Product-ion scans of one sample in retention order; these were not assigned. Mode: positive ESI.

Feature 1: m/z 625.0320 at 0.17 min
| m/e | Height (%) |
| ----- | ----- |
| 331.9543 | 1 |
| 393.9710 | 2 |
| 413.9769 | 2 |
| 415.9723 | 1 |
| 455.9869 | 2 |
| 475.9946 | 2 |
| 477.9904 | 4 |
| 540.0064 | 12 |
| 541.0062 | 1 |
| 558.0174 | 3 |
| 622.0291 | 100 |
| 623.0320 | 17 |

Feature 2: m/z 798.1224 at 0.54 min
| m/e | Height (%) |
| ----- | ----- |
| 132.0452 | 3 |
| 132.0806 | 3 |
| 142.0634 | 1 |
| 159.0907 | 2 |
| 160.0757 | 100 |
| 161.0235 | 1 |
| 161.0790 | 11 |
| 177.1025 | 93 |
| 178.1044 | 12 |
| 622.0313 | 5 |

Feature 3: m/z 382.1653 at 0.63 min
| m/e | Height (%) |
| ----- | ----- |
| 84.9595 | 7 |
| 138.0227 | 4 |
| 156.0344 | 10 |
| 174.0444 | 10 |
| 184.0282 | 98 |
| 185.0313 | 5 |
| 192.0543 | 5 |
| 202.0390 | 100 |
| 203.0431 | 5 |
| 204.0445 | 2 |
| 220.0500 | 37 |
| 283.0969 | 18 |
| 284.0974 | 3 |
| 301.1082 | 4 |

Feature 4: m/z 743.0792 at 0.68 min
| m/e | Height (%) |
| ----- | ----- |
| 122.0580 | 22 |
| 622.0257 | 3 |
| 644.0089 | 100 |
| 645.0062 | 15 |
| 646.0190 | 5 |

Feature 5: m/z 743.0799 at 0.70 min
| m/e | Height (%) |
| ----- | ----- |
| 122.0579 | 14 |
| 644.0103 | 100 |
| 645.0128 | 17 |
| 705.9883 | 4 |

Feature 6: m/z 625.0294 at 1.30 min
| m/e | Height (%) |
| ----- | ----- |
| 331.9552 | 1 |
| 393.9718 | 2 |
| 413.9772 | 1 |
| 415.9745 | 1 |
| 455.9870 | 2 |
| 475.9951 | 2 |
| 477.9889 | 4 |
| 540.0069 | 12 |
| 541.0081 | 2 |
| 558.0172 | 4 |
| 622.0290 | 100 |
| 623.0319 | 17 |

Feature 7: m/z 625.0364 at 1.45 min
| m/e | Height (%) |
| ----- | ----- |
| 331.9549 | 1 |
| 351.9618 | 1 |
| 393.9710 | 3 |
| 413.9782 | 2 |
| 415.9742 | 1 |
| 455.9874 | 2 |
| 475.9950 | 2 |
| 477.9898 | 5 |
| 540.0071 | 11 |
| 541.0099 | 2 |
| 558.0181 | 4 |
| 622.0289 | 100 |
| 623.0321 | 17 |

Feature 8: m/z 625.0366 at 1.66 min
| m/e | Height (%) |
| ----- | ----- |
| 331.9528 | 1 |
| 393.9713 | 2 |
| 413.9789 | 1 |
| 415.9716 | 1 |
| 455.9882 | 2 |
| 475.9938 | 2 |
| 477.9898 | 4 |
| 540.0068 | 12 |
| 541.0089 | 1 |
| 558.0170 | 4 |
| 622.0285 | 100 |
| 623.0322 | 17 |

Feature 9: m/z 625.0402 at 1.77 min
| m/e | Height (%) |
| ----- | ----- |
| 331.9546 | 1 |
| 351.9586 | 1 |
| 393.9716 | 2 |
| 413.9784 | 2 |
| 415.9719 | 2 |
| 455.9876 | 2 |
| 475.9943 | 3 |
| 477.9900 | 5 |
| 540.0065 | 12 |
| 541.0090 | 2 |
| 558.0169 | 4 |
| 622.0286 | 100 |
| 623.0310 | 18 |

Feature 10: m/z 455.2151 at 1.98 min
| m/e | Height (%) |
| ----- | ----- |
| 116.0715 | 12 |
| 195.0757 | 75 |
| 196.0803 | 5 |
| 223.0716 | 100 |
| 224.0738 | 20 |
| 294.1484 | 8 |
| 295.1465 | 4 |

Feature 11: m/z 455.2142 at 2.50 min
| m/e | Height (%) |
| ----- | ----- |
| 70.0643 | 2 |
| 116.0710 | 10 |
| 122.0601 | 3 |
| 166.0493 | 2 |
| 167.0807 | 2 |
| 195.0764 | 69 |
| 196.0804 | 9 |
| 213.0862 | 3 |
| 223.0712 | 100 |
| 224.0737 | 12 |
| 232.1442 | 4 |
| 294.1444 | 11 |
| 295.1473 | 2 |
| 322.1400 | 10 |

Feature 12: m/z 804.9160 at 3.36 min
| m/e | Height (%) |
| ----- | ----- |
| 120.0794 | 51 |
| 233.1653 | 72 |
| 261.1584 | 52 |
| 318.1808 | 84 |
| 328.1618 | 100 |
| 404.1945 | 70 |
| 418.2453 | 49 |
| 489.2808 | 64 |
| 517.2762 | 93 |
| 528.2765 | 49 |
| 546.2851 | 72 |
| 588.3104 | 72 |
| 689.3643 | 75 |
| 788.4316 | 66 |

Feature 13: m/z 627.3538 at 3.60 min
| m/e | Height (%) |
| ----- | ----- |
| 166.0627 | 7 |
| 173.0934 | 7 |
| 201.1223 | 6 |
| 209.1379 | 8 |
| 235.1190 | 31 |
| 237.1333 | 7 |
| 533.3153 | 10 |
| 533.8157 | 14 |
| 542.0082 | 9 |
| 560.0258 | 6 |
| 585.3685 | 13 |
| 624.0334 | 100 |
| 625.0413 | 13 |
| 627.3471 | 7 |

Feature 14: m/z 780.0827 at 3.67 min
| m/e | Height (%) |
| ----- | ----- |
| 70.0646 | 5 |
| 101.0720 | 12 |
| 169.0990 | 13 |
| 201.1244 | 5 |
| 212.1007 | 6 |
| 215.1392 | 100 |
| 216.1003 | 6 |
| 216.1430 | 11 |
| 282.1850 | 6 |
| 325.1896 | 9 |
| 410.2356 | 7 |
| 412.2210 | 11 |
| 429.2444 | 20 |
| 511.2849 | 9 |

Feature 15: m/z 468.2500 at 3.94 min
| m/e | Height (%) |
| ----- | ----- |
| 120.0822 | 3 |
| 150.0528 | 2 |
| 156.0734 | 2 |
| 225.1367 | 5 |
| 283.1476 | 2 |
| 285.1602 | 32 |
| 286.1665 | 5 |
| 301.1516 | 2 |
| 329.1467 | 2 |
| 343.1654 | 17 |
| 344.1736 | 100 |
| 345.1776 | 27 |
| 346.1815 | 3 |
| 468.2447 | 9 |

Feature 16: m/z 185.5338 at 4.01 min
| m/e | Height (%) |
| ----- | ----- |
| 84.9591 | 12 |
| 97.9686 | 5 |
| 132.9637 | 5 |
| 147.0107 | 15 |
| 147.9805 | 5 |
| 152.0603 | 10 |
| 153.0690 | 17 |
| 156.0161 | 26 |
| 165.0198 | 17 |
| 174.0257 | 100 |
| 181.0681 | 8 |
| 183.0331 | 8 |

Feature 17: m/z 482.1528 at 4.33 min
| m/e | Height (%) |
| ----- | ----- |
| 154.9336 | 14 |
| 172.9436 | 11 |
| 269.1906 | 9 |
| 343.1568 | 13 |
| 359.1297 | 22 |
| 361.1659 | 25 |
| 379.1787 | 26 |
| 423.1157 | 81 |
| 424.1165 | 13 |
| 441.1263 | 100 |
| 442.1258 | 27 |
| 443.1260 | 17 |
| 459.1328 | 76 |
| 460.1396 | 21 |

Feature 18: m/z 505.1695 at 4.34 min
| m/e | Height (%) |
| ----- | ----- |
| 136.9206 | 6 |
| 154.9313 | 6 |
| 325.1480 | 8 |
| 343.1605 | 13 |
| 361.1668 | 16 |
| 379.1823 | 10 |
| 423.1163 | 57 |
| 424.1160 | 12 |
| 441.1253 | 100 |
| 442.1287 | 21 |
| 443.1291 | 7 |
| 459.1364 | 71 |
| 460.1387 | 17 |
| 461.1369 | 6 |

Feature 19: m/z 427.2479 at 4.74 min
| m/e | Height (%) |
| ----- | ----- |
| 250.9318 | 6 |
| 353.2441 | 7 |
| 355.2581 | 8 |
| 369.0095 | 6 |
| 371.2589 | 7 |
| 373.2708 | 6 |
| 427.2452 | 100 |

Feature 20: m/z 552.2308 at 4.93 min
| m/e | Height (%) |
| ----- | ----- |
| 309.2584 | 14 |
| 393.2101 | 9 |
| 395.2261 | 87 |
| 396.2332 | 26 |
| 411.2148 | 15 |
| 413.2365 | 100 |
| 414.2406 | 32 |
| 431.2444 | 30 |
| 432.2484 | 12 |
| 493.1927 | 96 |
| 494.1945 | 20 |
| 511.2034 | 52 |
| 512.2108 | 17 |
| 549.3352 | 10 |

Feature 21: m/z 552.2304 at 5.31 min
| m/e | Height (%) |
| ----- | ----- |
| 395.2262 | 65 |
| 396.2306 | 19 |
| 413.2374 | 85 |
| 414.2386 | 28 |
| 431.2462 | 29 |
| 432.2485 | 9 |
| 449.2576 | 7 |
| 493.1944 | 94 |
| 494.1981 | 23 |
| 511.2041 | 100 |
| 512.2100 | 26 |
| 529.2141 | 55 |
| 530.2177 | 16 |
| 531.2130 | 6 |

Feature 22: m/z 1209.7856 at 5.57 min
| m/e | Height (%) |
| ----- | ----- |
| 435.2494 | 4 |
| 817.4975 | 5 |
| 818.5005 | 2 |
| 819.5101 | 100 |
| 820.5132 | 50 |
| 821.5173 | 16 |
| 822.5231 | 4 |
| 823.5086 | 3 |
| 825.5248 | 2 |

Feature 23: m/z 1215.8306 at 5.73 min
| m/e | Height (%) |
| ----- | ----- |
| 435.2497 | 100 |
| 436.2514 | 23 |
| 437.2553 | 4 |
| 605.3968 | 5 |
| 805.5164 | 7 |
| 819.5059 | 19 |
| 820.5125 | 51 |
| 821.5161 | 61 |
| 822.5185 | 25 |
| 823.5085 | 19 |
| 824.5043 | 8 |
| 825.5251 | 90 |
| 826.5289 | 49 |
| 827.5316 | 13 |

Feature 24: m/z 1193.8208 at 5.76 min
| m/e | Height (%) |
| ----- | ----- |
| 413.2672 | 100 |
| 414.2707 | 26 |
| 415.2737 | 4 |
| 431.2775 | 3 |
| 605.3970 | 6 |
| 605.8985 | 5 |
| 606.3993 | 2 |
| 803.5433 | 16 |
| 804.5478 | 8 |
| 805.5508 | 2 |

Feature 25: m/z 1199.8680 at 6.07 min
| m/e | Height (%) |
| ----- | ----- |
| 357.2794 | 2 |
| 413.2668 | 41 |
| 414.2705 | 11 |
| 415.2826 | 100 |
| 416.2862 | 26 |
| 417.2892 | 4 |
| 433.2933 | 13 |
| 434.2968 | 4 |
| 608.4186 | 2 |
| 608.9218 | 1 |
| 805.5593 | 2 |
| 807.5748 | 17 |
| 808.5779 | 9 |
| 809.5812 | 3 |

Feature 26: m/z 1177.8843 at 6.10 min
| m/e | Height (%) |
| ----- | ----- |
| 339.2687 | 7 |
| 355.2644 | 9 |
| 356.2677 | 3 |
| 357.2798 | 100 |
| 358.2830 | 30 |
| 359.2863 | 4 |
| 373.2749 | 13 |
| 374.2783 | 5 |
| 375.2896 | 17 |
| 376.2937 | 5 |
| 783.5771 | 5 |
| 784.5796 | 4 |
| 785.5906 | 8 |
| 786.5964 | 4 |

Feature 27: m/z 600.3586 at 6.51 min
| m/e | Height (%) |
| ----- | ----- |
| 559.3323 | 26 |
| 560.3312 | 10 |
| 561.3359 | 3 |
| 577.2253 | 2 |
| 577.3419 | 100 |
| 578.3450 | 32 |
| 579.3461 | 9 |
| 581.3466 | 1 |
| 595.3544 | 29 |
| 596.3566 | 14 |
| 597.3657 | 3 |

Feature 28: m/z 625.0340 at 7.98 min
| m/e | Height (%) |
| ----- | ----- |
| 331.9544 | 1 |
| 351.9589 | 1 |
| 393.9717 | 3 |
| 413.9781 | 2 |
| 415.9730 | 2 |
| 455.9859 | 3 |
| 475.9937 | 3 |
| 477.9903 | 5 |
| 540.0065 | 12 |
| 541.0090 | 1 |
| 558.0167 | 4 |
| 622.0282 | 100 |
| 623.0317 | 18 |

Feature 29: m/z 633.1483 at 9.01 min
| m/e | Height (%) |
| ----- | ----- |
| 223.0620 | 12 |
| 225.0405 | 4 |
| 267.0004 | 4 |
| 281.0552 | 3 |
| 283.0475 | 4 |
| 283.2638 | 6 |
| 301.0612 | 6 |
| 311.2953 | 7 |
| 355.0686 | 6 |
| 356.0742 | 8 |
| 357.0685 | 19 |
| 358.0692 | 4 |
| 571.4391 | 3 |
| 633.1498 | 100 |

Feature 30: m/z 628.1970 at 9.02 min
| m/e | Height (%) |
| ----- | ----- |
| 223.0636 | 60 |
| 225.0447 | 15 |
| 267.0024 | 14 |
| 281.0509 | 20 |
| 285.0107 | 30 |
| 299.0616 | 30 |
| 341.0212 | 11 |
| 355.0704 | 100 |
| 356.0702 | 42 |
| 357.0707 | 23 |
| 359.0286 | 20 |
| 360.0286 | 9 |
| 371.0993 | 14 |
| 429.0870 | 11 |

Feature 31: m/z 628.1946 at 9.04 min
| m/e | Height (%) |
| ----- | ----- |
| 223.0638 | 58 |
| 225.0436 | 19 |
| 266.9997 | 16 |
| 281.0521 | 19 |
| 285.0095 | 29 |
| 286.0116 | 12 |
| 299.0618 | 37 |
| 341.0174 | 12 |
| 355.0712 | 100 |
| 356.0719 | 32 |
| 357.0681 | 14 |
| 359.0285 | 22 |
| 360.0286 | 13 |
| 371.1019 | 28 |

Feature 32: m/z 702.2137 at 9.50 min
| m/e | Height (%) |
| ----- | ----- |
| 149.0448 | 13 |
| 223.0646 | 39 |
| 225.0457 | 15 |
| 281.0540 | 12 |
| 285.0104 | 28 |
| 299.0626 | 44 |
| 341.0179 | 22 |
| 355.0704 | 100 |
| 356.0709 | 32 |
| 357.0678 | 22 |
| 359.0301 | 39 |
| 360.0292 | 12 |
| 371.1017 | 27 |
| 429.0887 | 27 |

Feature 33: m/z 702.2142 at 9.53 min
| m/e | Height (%) |
| ----- | ----- |
| 223.0648 | 41 |
| 225.0431 | 14 |
| 266.9999 | 14 |
| 281.0517 | 16 |
| 285.0115 | 24 |
| 299.0622 | 43 |
| 341.0189 | 20 |
| 355.0700 | 100 |
| 356.0714 | 38 |
| 357.0689 | 15 |
| 359.0291 | 34 |
| 360.0286 | 14 |
| 371.1005 | 25 |
| 429.0899 | 22 |

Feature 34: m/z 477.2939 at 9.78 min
| m/e | Height (%) |
| ----- | ----- |
| 147.1158 | 13 |
| 177.0109 | 11 |
| 251.0504 | 5 |
| 253.0419 | 100 |
| 254.0461 | 11 |
| 255.0521 | 5 |
| 271.0527 | 9 |
| 307.1160 | 5 |
| 309.1035 | 65 |
| 310.1090 | 24 |
| 311.1157 | 6 |
| 365.1670 | 43 |
| 366.1738 | 21 |
| 383.1762 | 6 |

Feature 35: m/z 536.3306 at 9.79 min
| m/e | Height (%) |
| ----- | ----- |
| 253.0442 | 50 |
| 254.0509 | 8 |
| 281.2975 | 10 |
| 282.2810 | 100 |
| 283.2814 | 28 |
| 299.3052 | 21 |
| 300.3102 | 7 |
| 309.1043 | 50 |
| 310.1092 | 26 |
| 365.1702 | 59 |
| 366.1743 | 10 |
| 383.1753 | 7 |
| 421.2280 | 12 |
| 499.2753 | 31 |

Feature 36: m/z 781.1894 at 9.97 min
| m/e | Height (%) |
| ----- | ----- |
| 281.0544 | 6 |
| 299.0638 | 6 |
| 300.0638 | 5 |
| 355.0700 | 12 |
| 356.0705 | 11 |
| 357.0666 | 18 |
| 358.0636 | 5 |
| 359.0287 | 7 |
| 360.0260 | 5 |
| 361.0297 | 5 |
| 372.1028 | 6 |
| 373.0988 | 6 |
| 431.0898 | 5 |
| 781.1873 | 100 |

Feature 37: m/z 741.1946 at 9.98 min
| m/e | Height (%) |
| ----- | ----- |
| 147.0658 | 17 |
| 149.0446 | 39 |
| 167.0557 | 20 |
| 221.0850 | 19 |
| 225.0445 | 15 |
| 239.0941 | 27 |
| 281.0513 | 47 |
| 282.0506 | 17 |
| 299.0623 | 100 |
| 300.0615 | 19 |
| 341.0189 | 25 |
| 355.0695 | 20 |
| 359.0284 | 47 |
| 415.0359 | 31 |

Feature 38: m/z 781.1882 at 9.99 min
| m/e | Height (%) |
| ----- | ----- |
| 223.0632 | 8 |
| 225.0525 | 4 |
| 281.0500 | 5 |
| 285.0072 | 6 |
| 299.0627 | 9 |
| 300.0637 | 5 |
| 301.0584 | 5 |
| 355.0711 | 19 |
| 356.0703 | 14 |
| 357.0686 | 16 |
| 358.0682 | 5 |
| 361.0271 | 7 |
| 373.0971 | 5 |
| 781.1871 | 100 |

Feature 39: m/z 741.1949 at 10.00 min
| m/e | Height (%) |
| ----- | ----- |
| 147.0658 | 22 |
| 149.0453 | 41 |
| 167.0543 | 37 |
| 221.0825 | 19 |
| 225.0415 | 20 |
| 239.0950 | 28 |
| 281.0536 | 45 |
| 299.0633 | 100 |
| 300.0633 | 23 |
| 341.0195 | 26 |
| 355.0714 | 17 |
| 359.0289 | 41 |
| 360.0291 | 23 |
| 415.0363 | 32 |

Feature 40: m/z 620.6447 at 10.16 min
| m/e | Height (%) |
| ----- | ----- |
| 289.9442 | 5 |
| 331.9551 | 9 |
| 351.9619 | 8 |
| 373.9663 | 4 |
| 393.9714 | 19 |
| 413.9781 | 12 |
| 415.9724 | 13 |
| 455.9879 | 16 |
| 457.9851 | 6 |
| 475.9930 | 19 |
| 477.9894 | 38 |
| 540.0070 | 100 |
| 541.0110 | 12 |
| 558.0167 | 30 |

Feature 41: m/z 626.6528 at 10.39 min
| m/e | Height (%) |
| ----- | ----- |
| 331.9606 | 3 |
| 332.9590 | 3 |
| 355.0677 | 3 |
| 477.9958 | 4 |
| 478.9936 | 5 |
| 539.9979 | 3 |
| 541.0069 | 17 |
| 542.0051 | 8 |
| 559.0203 | 5 |
| 560.0176 | 4 |
| 622.0233 | 6 |
| 623.0325 | 100 |
| 624.0350 | 79 |
| 625.0383 | 9 |

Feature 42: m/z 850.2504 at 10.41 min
| m/e | Height (%) |
| ----- | ----- |
| 223.0628 | 24 |
| 281.0490 | 10 |
| 285.0107 | 19 |
| 299.0623 | 25 |
| 341.0209 | 14 |
| 355.0708 | 100 |
| 356.0716 | 34 |
| 357.0681 | 25 |
| 359.0294 | 27 |
| 371.1007 | 41 |
| 372.1008 | 13 |
| 373.0970 | 11 |
| 429.0908 | 35 |
| 445.1201 | 14 |

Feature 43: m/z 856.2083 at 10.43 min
| m/e | Height (%) |
| ----- | ----- |
| 223.0658 | 12 |
| 299.0600 | 14 |
| 300.0654 | 8 |
| 301.0605 | 10 |
| 355.0706 | 34 |
| 356.0725 | 24 |
| 357.0691 | 35 |
| 358.0701 | 14 |
| 359.0309 | 11 |
| 361.0285 | 12 |
| 371.1015 | 14 |
| 373.0991 | 15 |
| 430.0873 | 9 |
| 856.2075 | 100 |

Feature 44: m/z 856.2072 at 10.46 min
| m/e | Height (%) |
| ----- | ----- |
| 285.0146 | 8 |
| 299.0645 | 12 |
| 300.0642 | 11 |
| 301.0573 | 9 |
| 355.0702 | 27 |
| 356.0702 | 31 |
| 357.0677 | 38 |
| 358.0668 | 12 |
| 359.0287 | 11 |
| 361.0279 | 11 |
| 371.1060 | 10 |
| 373.0988 | 10 |
| 431.0853 | 10 |
| 856.2083 | 100 |

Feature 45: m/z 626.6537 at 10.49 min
| m/e | Height (%) |
| ----- | ----- |
| 190.9079 | 3 |
| 355.0740 | 4 |
| 393.9663 | 3 |
| 394.9686 | 4 |
| 456.9924 | 4 |
| 478.9957 | 6 |
| 540.0033 | 6 |
| 541.0102 | 15 |
| 542.0154 | 9 |
| 559.0204 | 3 |
| 622.0303 | 6 |
| 623.0339 | 100 |
| 624.0342 | 80 |
| 625.0369 | 9 |

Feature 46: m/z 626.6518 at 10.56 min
| m/e | Height (%) |
| ----- | ----- |
| 190.9013 | 3 |
| 355.0709 | 3 |
| 393.9682 | 3 |
| 477.9948 | 5 |
| 478.9862 | 4 |
| 479.9954 | 4 |
| 540.0081 | 3 |
| 541.0115 | 11 |
| 542.0125 | 9 |
| 559.0195 | 5 |
| 622.0256 | 6 |
| 623.0308 | 100 |
| 624.0352 | 70 |
| 625.0347 | 11 |

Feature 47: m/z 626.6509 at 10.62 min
| m/e | Height (%) |
| ----- | ----- |
| 190.9015 | 4 |
| 291.9414 | 3 |
| 393.9731 | 6 |
| 416.9719 | 4 |
| 477.9941 | 4 |
| 478.9906 | 8 |
| 540.0056 | 4 |
| 541.0109 | 16 |
| 542.0111 | 7 |
| 559.0179 | 4 |
| 622.0298 | 6 |
| 623.0325 | 100 |
| 624.0350 | 79 |
| 625.0398 | 13 |

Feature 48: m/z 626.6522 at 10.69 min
| m/e | Height (%) |
| ----- | ----- |
| 269.9398 | 4 |
| 287.9496 | 3 |
| 290.9290 | 4 |
| 414.9734 | 4 |
| 415.9757 | 5 |
| 456.9906 | 4 |
| 478.9927 | 5 |
| 541.0096 | 22 |
| 542.0095 | 9 |
| 559.0220 | 6 |
| 622.0311 | 6 |
| 623.0319 | 100 |
| 624.0324 | 71 |
| 625.0358 | 13 |

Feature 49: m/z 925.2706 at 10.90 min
| m/e | Height (%) |
| ----- | ----- |
| 223.0626 | 16 |
| 281.0515 | 15 |
| 285.0093 | 13 |
| 299.0621 | 39 |
| 341.0187 | 15 |
| 355.0709 | 100 |
| 356.0716 | 43 |
| 357.0674 | 22 |
| 359.0299 | 35 |
| 371.1019 | 48 |
| 372.1011 | 18 |
| 429.0900 | 42 |
| 430.0901 | 14 |
| 445.1201 | 15 |

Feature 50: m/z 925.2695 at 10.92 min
| m/e | Height (%) |
| ----- | ----- |
| 223.0633 | 14 |
| 285.0108 | 15 |
| 299.0629 | 30 |
| 341.0191 | 14 |
| 355.0699 | 100 |
| 356.0708 | 31 |
| 357.0688 | 20 |
| 359.0301 | 32 |
| 371.1003 | 45 |
| 372.1008 | 16 |
| 429.0894 | 39 |
| 430.0885 | 14 |
| 431.0898 | 11 |
| 445.1187 | 13 |

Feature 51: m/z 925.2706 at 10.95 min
| m/e | Height (%) |
| ----- | ----- |
| 223.0641 | 19 |
| 299.0639 | 31 |
| 341.0191 | 19 |
| 355.0700 | 100 |
| 356.0718 | 41 |
| 357.0691 | 18 |
| 359.0286 | 35 |
| 360.0322 | 13 |
| 371.1005 | 45 |
| 372.0992 | 15 |
| 429.0905 | 52 |
| 430.0876 | 19 |
| 445.1157 | 17 |
| 922.0146 | 21 |

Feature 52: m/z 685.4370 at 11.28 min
| m/e | Height (%) |
| ----- | ----- |
| 685.2156 | 1 |
| 685.2812 | 1 |
| 685.4359 | 100 |

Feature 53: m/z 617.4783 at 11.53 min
| m/e | Height (%) |
| ----- | ----- |
| 289.9459 | 5 |
| 331.9549 | 8 |
| 393.9725 | 9 |
| 413.9780 | 5 |
| 415.9711 | 6 |
| 455.9820 | 7 |
| 475.9941 | 7 |
| 477.9917 | 21 |
| 540.0053 | 37 |
| 558.0170 | 16 |
| 559.5191 | 100 |
| 560.5209 | 42 |
| 561.5229 | 7 |
| 615.5781 | 6 |

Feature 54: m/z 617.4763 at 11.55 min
| m/e | Height (%) |
| ----- | ----- |
| 274.9351 | 3 |
| 331.9533 | 6 |
| 351.9556 | 5 |
| 393.9734 | 8 |
| 413.9765 | 4 |
| 455.9896 | 12 |
| 475.9930 | 10 |
| 477.9938 | 14 |
| 540.0070 | 42 |
| 558.0162 | 9 |
| 559.5184 | 100 |
| 560.5189 | 32 |
| 561.5285 | 5 |
| 615.5872 | 9 |

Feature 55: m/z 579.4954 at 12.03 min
| m/e | Height (%) |
| ----- | ----- |
| 216.9224 | 14 |
| 576.4181 | 8 |
| 577.3971 | 5 |
| 579.4962 | 100 |

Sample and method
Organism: Acinonyx jubatus
Instrument: maXis
Material: feces
Treatment: diet transition phase 2
Method: C18 UHPLC, maXis Q-TOF, positive mode
Extract: 50% methanol
Project: SEED - Cheetah diet / livers necrosis study - Ion Identity Networking
MassIVE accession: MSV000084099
